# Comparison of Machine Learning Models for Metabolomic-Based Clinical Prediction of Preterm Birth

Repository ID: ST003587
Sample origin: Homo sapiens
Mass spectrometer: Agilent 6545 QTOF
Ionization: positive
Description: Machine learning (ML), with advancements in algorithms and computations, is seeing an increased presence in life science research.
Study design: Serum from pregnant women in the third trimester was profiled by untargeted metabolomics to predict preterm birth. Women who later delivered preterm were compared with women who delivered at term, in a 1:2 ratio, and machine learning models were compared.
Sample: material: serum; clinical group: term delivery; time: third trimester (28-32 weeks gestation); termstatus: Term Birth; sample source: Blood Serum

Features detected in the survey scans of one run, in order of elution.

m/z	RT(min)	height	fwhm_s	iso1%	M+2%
227.089	4.29	3.3e3	4	12	-
169.086	4.29	1.3e3	7	-	-
273.130	4.29	9.4e2	4	-	-
191.067	4.30	5.9e3	4	10	-
737.418	4.30	1.6e3	23	-	-
234.109	4.30	4.0e3	3	13	-
267.119	4.30	2.5e3	8	17	-
254.174	4.30	2.2e3	3	18	-
194.115	4.30	1.2e3	4	-	-
202.180	4.31	9.1e2	4	-	-
358.242	4.31	8.7e2	4	-	-
432.278	4.31	1.7e3	3	23	-
552.313	4.31	1.1e3	7	-	-
153.090	4.31	8.0e2	4	-	-
211.093	4.33	5.4e3	5	11	-
271.114	4.33	1.4e3	5	-	-
456.249	4.33	8.9e2	7	35	-
878.497	4.33	3.3e3	10	-	-
501.871	4.33	1.4e3	3	70	-
560.311	4.33	9.0e2	8	-	-
733.329	4.34	5.4e3	3	74	-
174.068	4.34	2.6e3	3	-	-
214.106	4.34	2.3e3	4	-	-
400.219	4.34	1.3e3	13	-	-
196.049	4.34	1.3e3	3	-	-
781.443	4.34	1.2e3	14	-	-
386.203	4.34	9.5e2	4	-	-
376.655	4.34	9.1e2	4	-	-
176.065	4.34	8.3e2	4	-	-
275.137	4.34	1.1e3	4	-	-
489.222	4.34	1.0e3	3	75	-
744.319	4.34	9.9e2	3	79	-
763.434	4.35	3.0e3	18	-	-
879.500	4.35	1.4e3	10	30	-
252.127	4.35	1.1e3	4	-	-
136.075	4.36	1.2e3	6	-	-
441.738	4.36	1.1e3	11	-	-
816.460	4.36	9.8e2	13	-	-
247.141	4.36	9.1e2	3	-	-
419.755	4.36	7.9e2	11	-	-
241.104	4.36	3.2e3	4	-	-
196.094	4.36	2.2e3	4	-	-
114.091	4.36	1.2e3	5	-	-
166.123	4.37	3.0e3	3	11	-
764.435	4.38	1.3e3	21	-	-
253.104	4.38	2.4e3	9	14	-
506.277	4.38	1.3e3	13	-	-
173.108	4.38	1.0e3	3	-	-
293.083	4.40	1.8e3	3	-	-
451.213	4.40	1.1e3	3	-	-
150.091	4.40	8.9e2	3	-	-
235.070	4.40	1.3e3	3	-	-
377.176	4.41	2.6e3	4	-	-
402.234	4.42	5.2e3	3	21	-
267.170	4.42	1.5e3	3	-	-
183.101	4.42	9.7e2	8	-	-
497.271	4.43	2.7e3	19	50	-
255.120	4.43	2.1e3	7	17	-
172.133	4.43	1.3e3	3	-	-
303.165	4.43	1.2e3	11	-	-
223.093	4.43	4.0e3	6	-	-
230.084	4.43	8.9e2	3	-	-
263.114	4.44	3.0e3	3	37	-
252.066	4.44	1.4e3	3	-	-
771.362	4.44	8.9e2	3	41	-
394.167	4.44	1.9e3	3	41	-
990.567	4.44	8.0e2	14	-	-
171.100	4.45	1.2e3	4	-	-
248.124	4.45	1.0e3	3	-	-
258.131	4.45	9.9e2	9	-	-
973.561	4.45	8.7e2	13	-	-
253.152	4.45	8.1e2	4	-	-
477.305	4.46	1.8e3	10	-	-
193.083	4.46	5.5e3	4	-	-
455.261	4.46	3.9e3	5	27	-
212.117	4.46	2.2e3	3	-	-
209.114	4.46	1.7e3	4	-	-
476.303	4.46	1.4e3	3	-	-
562.312	4.46	1.1e3	11	41	-
219.062	4.46	9.7e2	6	-	-
177.050	4.46	8.9e2	3	-	-
285.129	4.47	1.9e3	4	16	-
257.098	4.47	9.4e2	5	-	-
971.555	4.47	4.6e3	12	48	-
207.099	4.47	2.2e3	6	-	-
254.174	4.47	2.1e3	4	17	-
874.502	4.47	1.8e3	16	-	-
989.564	4.47	1.3e3	15	-	-
251.088	4.47	1.1e3	3	-	-
848.486	4.47	9.4e2	27	-	-
331.171	4.48	1.1e3	5	-	-
407.223	4.49	4.9e3	4	16	-
552.806	4.49	2.5e3	11	-	-
185.128	4.49	3.4e3	3	13	-
240.180	4.49	2.4e3	3	-	-
514.305	4.49	1.0e3	12	-	-
475.289	4.50	9.7e2	14	51	-
103.054	4.50	9.0e2	5	-	-
344.193	4.50	8.0e2	5	-	-
254.135	4.50	1.6e3	3	-	-
301.151	4.50	1.4e3	4	22	-
223.153	4.50	8.2e2	3	-	-
175.077	4.51	1.9e3	4	-	-
328.231	4.51	9.2e2	6	-	-
194.115	4.51	8.5e2	5	-	-
818.476	4.52	4.4e3	8	38	-
161.057	4.52	1.0e3	3	-	-
561.811	4.52	1.7e3	12	-	-
875.502	4.53	1.0e3	22	-	-
566.329	4.54	2.7e3	11	-	-
553.307	4.54	1.7e3	12	43	-
172.097	4.54	8.7e2	4	-	-
504.279	4.54	8.3e2	13	-	-
182.128	4.54	8.0e2	3	-	-
513.302	4.54	4.0e3	12	-	-
567.325	4.54	1.0e3	13	-	-
608.340	4.55	3.1e3	13	54	-
511.287	4.55	1.0e3	18	-	-
541.814	4.55	8.2e2	10	-	-
596.289	4.55	7.9e2	4	80	-
229.105	4.55	3.8e3	5	12	-
142.122	4.55	9.2e2	3	-	-
129.091	4.55	7.9e2	5	-	-
617.345	4.56	1.6e3	13	67	-
248.125	4.56	1.8e3	3	-	-
985.570	4.56	1.5e3	15	57	-
269.099	4.57	2.7e3	3	13	-
386.204	4.57	2.0e3	5	24	-
588.373	4.57	1.7e3	4	35	-
218.175	4.57	1.7e3	3	-	-
170.117	4.57	1.6e3	4	-	-
224.128	4.57	1.4e3	4	-	-
253.141	4.57	1.1e3	6	-	-
294.691	4.57	8.2e2	4	-	-
213.073	4.57	9.3e2	4	-	-
421.203	4.58	1.2e3	3	-	-
283.163	4.59	1.1e3	3	-	-
257.135	4.59	4.2e3	3	11	-
358.208	4.59	1.5e3	4	-	-
237.160	4.60	1.0e3	3	-	-
520.330	4.60	8.8e2	3	-	-
664.877	4.60	8.1e2	14	52	-
199.131	4.60	9.6e2	4	-	-
273.130	4.61	2.6e3	8	14	-
347.166	4.61	5.4e3	7	15	-
402.234	4.61	1.7e3	4	-	-
58.065	4.62	1.6e3	4	-	-
331.209	4.62	5.8e3	3	15	-
209.078	4.62	4.1e3	5	10	-
193.083	4.62	3.7e3	4	-	-
128.107	4.62	3.2e3	4	10	-
117.549	4.62	3.0e3	4	-	-
239.070	4.62	1.7e3	4	-	-
227.089	4.62	1.2e3	5	-	-
211.143	4.62	1.1e3	3	-	-
265.104	4.62	8.3e2	19	-	-
98.975	4.62	8.0e2	5	-	-
124.036	4.63	2.8e3	4	-	-
150.089	4.63	2.3e3	4	-	-
149.095	4.63	1.3e3	4	-	-
145.101	4.63	1.1e3	6	-	-
119.085	4.63	1.0e3	9	-	-
311.079	4.64	2.6e3	6	19	-
104.044	4.64	1.4e3	4	-	-
144.549	4.64	4.7e3	6	-	-
153.554	4.64	1.0e3	5	-	-
173.096	4.64	9.2e2	6	-	-
451.249	4.65	3.0e3	3	20	-
239.088	4.65	2.8e3	4	-	-
929.544	4.65	2.0e3	13	50	-
221.078	4.65	1.7e3	5	-	-
203.044	4.65	1.0e3	3	-	-
664.375	4.65	1.8e3	13	-	-
192.101	4.65	1.1e3	3	-	-
531.801	4.65	9.7e2	13	56	-
469.277	4.65	8.6e2	6	-	-
475.323	4.65	8.2e2	4	-	-
243.114	4.67	1.0e3	3	-	-
183.062	4.67	5.7e3	3	7	-
205.044	4.67	2.0e3	3	-	-
372.257	4.67	1.2e3	6	-	-
120.531	4.68	8.5e2	3	-	-
750.425	4.68	8.4e2	16	-	-
663.874	4.68	2.2e3	13	-	-
233.115	4.68	1.6e3	3	-	-
279.119	4.69	1.5e3	3	-	-
671.381	4.69	8.5e2	27	-	-
719.408	4.70	2.4e3	14	74	-
728.413	4.70	2.0e3	10	84	-
672.878	4.70	1.7e3	14	70	-
285.005	4.70	1.3e3	3	-	-
375.197	4.70	8.1e2	4	-	-
163.549	4.70	4.2e3	3	13	-
143.036	4.70	2.2e3	3	-	-
471.736	4.70	1.9e3	3	49	-
615.346	4.70	8.5e2	15	-	-
211.057	4.70	8.5e2	4	-	-
283.151	4.71	4.2e3	6	16	-
257.135	4.71	3.5e3	4	-	-
471.195	4.71	2.6e3	3	17	36
